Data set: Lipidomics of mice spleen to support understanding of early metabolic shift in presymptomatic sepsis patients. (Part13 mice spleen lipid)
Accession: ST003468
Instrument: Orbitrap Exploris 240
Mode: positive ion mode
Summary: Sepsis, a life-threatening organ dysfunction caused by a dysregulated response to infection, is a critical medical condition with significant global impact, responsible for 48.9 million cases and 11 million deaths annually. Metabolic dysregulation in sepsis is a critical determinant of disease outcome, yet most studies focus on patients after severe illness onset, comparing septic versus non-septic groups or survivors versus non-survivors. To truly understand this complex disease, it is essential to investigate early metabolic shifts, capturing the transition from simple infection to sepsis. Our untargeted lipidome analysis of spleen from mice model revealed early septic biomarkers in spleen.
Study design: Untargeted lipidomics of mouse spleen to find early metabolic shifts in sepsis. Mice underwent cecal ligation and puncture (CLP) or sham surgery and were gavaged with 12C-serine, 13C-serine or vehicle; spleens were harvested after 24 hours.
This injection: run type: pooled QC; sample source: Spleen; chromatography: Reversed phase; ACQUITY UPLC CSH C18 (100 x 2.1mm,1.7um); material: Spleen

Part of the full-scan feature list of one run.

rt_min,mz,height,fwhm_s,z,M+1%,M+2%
0.70,228.196,8.3e5,5,-,-,-
0.70,224.128,7.4e5,5,-,-,-
0.70,314.196,4.6e5,3,-,-,-
0.71,268.999,2.5e6,5,-,-,-
0.71,206.077,1.2e6,5,-,-,-
0.71,299.062,1.1e6,5,-,-,-
0.71,263.085,9.0e5,2,-,-,-
0.71,279.093,7.9e5,5,-,-,-
0.72,421.317,1.3e6,3,-,-,-
0.73,587.312,3.3e6,3,1,43,-
0.73,477.380,3.1e6,3,-,-,-
0.73,547.280,2.7e6,4,-,-,-
0.73,297.106,2.1e6,4,-,-,-
0.73,308.028,1.8e6,7,-,-,-
0.73,463.364,1.4e6,4,-,-,-
0.75,516.332,4.5e6,4,1,48,-
0.75,473.264,2.9e6,5,-,-,-
0.75,277.107,2.1e6,3,-,-,-
0.75,279.123,1.8e6,3,-,-,-
0.75,486.266,1.5e6,5,-,-,-
0.75,585.338,1.1e6,6,-,-,-
0.75,263.128,7.4e5,6,-,-,-
0.76,851.398,3.6e6,3,-,-,-
0.76,441.208,2.3e6,3,-,-,-
0.76,640.393,1.8e6,4,2,56,-
0.76,227.452,1.8e6,4,-,-,-
0.76,703.396,1.8e6,3,-,-,-
0.76,483.249,1.3e6,4,-,-,-
0.76,476.265,1.0e6,6,-,-,-
0.77,736.354,4.3e6,4,1,64,-
0.77,664.323,2.8e6,3,1,65,-
0.77,910.491,1.5e6,4,-,-,-
0.77,297.133,1.5e6,5,-,-,-
0.77,289.191,1.4e6,4,-,-,-
0.77,472.290,1.3e6,5,-,-,-
0.77,325.027,1.2e6,4,-,-,-
0.77,486.286,1.1e6,5,-,-,-
0.77,341.089,1.0e6,4,-,-,-
0.77,540.029,9.2e5,9,3,93,-
0.77,500.302,8.8e5,6,-,-,-
0.77,453.184,7.1e5,5,-,-,-
0.78,514.297,2.0e6,6,1,40,74
0.78,208.072,1.9e6,3,-,-,-
0.78,602.332,1.2e6,2,-,-,-
0.79,530.311,1.8e6,3,-,-,-
0.79,367.104,1.5e6,3,-,-,-
0.79,725.468,1.1e6,4,-,-,-
0.79,458.289,1.1e6,3,-,-,-
0.79,269.175,8.0e5,3,-,-,-
0.79,457.222,7.7e5,2,-,-,-
0.79,443.206,7.5e5,2,-,-,-
0.79,546.269,7.1e5,2,-,-,-
0.80,483.646,1.0e6,4,-,-,-
0.81,295.101,1.1e6,4,-,-,-
0.81,282.114,4.8e5,3,-,-,-
0.81,471.185,3.9e5,4,-,-,-
0.82,355.070,3.0e6,4,1,26,21
0.82,219.187,8.8e5,3,-,-,-
0.82,429.227,7.0e5,3,-,-,-
0.82,317.130,6.6e5,3,-,-,-
0.82,495.303,4.3e5,3,-,-,-
0.82,810.542,4.3e5,2,-,-,-
0.82,565.353,4.0e5,3,2,48,-
0.82,429.047,3.9e5,3,-,-,-
0.82,214.253,3.7e5,3,-,-,-
0.83,288.290,1.4e6,6,-,-,-
0.83,413.073,4.6e5,4,-,-,-
0.83,436.149,4.0e5,5,1,39,-
0.83,755.469,3.3e5,5,-,-,-
0.84,335.133,7.2e5,5,1,22,-
0.84,373.080,4.6e5,5,1,35,-
0.85,472.307,1.2e6,3,1,30,-
0.85,253.180,7.2e5,3,-,-,-
0.85,399.217,4.9e5,5,1,33,-
0.85,449.327,3.7e5,5,2,52,-
0.85,471.340,3.6e5,4,-,-,-
0.86,307.032,7.2e5,3,-,-,-
0.86,836.594,5.0e5,5,1,51,-
0.86,477.223,4.8e5,5,-,-,-
0.86,427.314,3.7e5,4,2,47,-
0.86,309.030,3.5e5,4,-,-,-
0.86,505.254,3.4e5,3,-,-,-
0.88,567.364,1.8e6,4,1,33,8
0.88,452.322,1.1e6,4,1,28,16
0.88,414.227,1.0e6,3,1,30,-
0.88,533.285,9.4e5,4,1,31,-
0.88,792.568,8.7e5,5,1,49,14
0.88,460.197,7.4e5,4,1,27,-
0.88,304.300,5.5e5,5,1,18,-
0.88,283.126,5.2e5,5,1,22,-
0.88,371.198,4.0e5,3,-,-,-
0.88,892.542,3.4e5,5,1,50,-
0.89,297.082,2.5e6,3,-,-,-
0.89,299.062,1.7e6,4,-,-,-
0.89,748.542,1.4e6,5,1,37,13
0.89,578.040,1.1e6,10,3,89,-
0.89,225.043,1.1e6,4,-,-,-
0.89,224.062,9.3e5,3,-,-,-
0.89,339.153,8.9e5,5,1,23,-
0.89,225.060,7.4e5,4,-,-,-
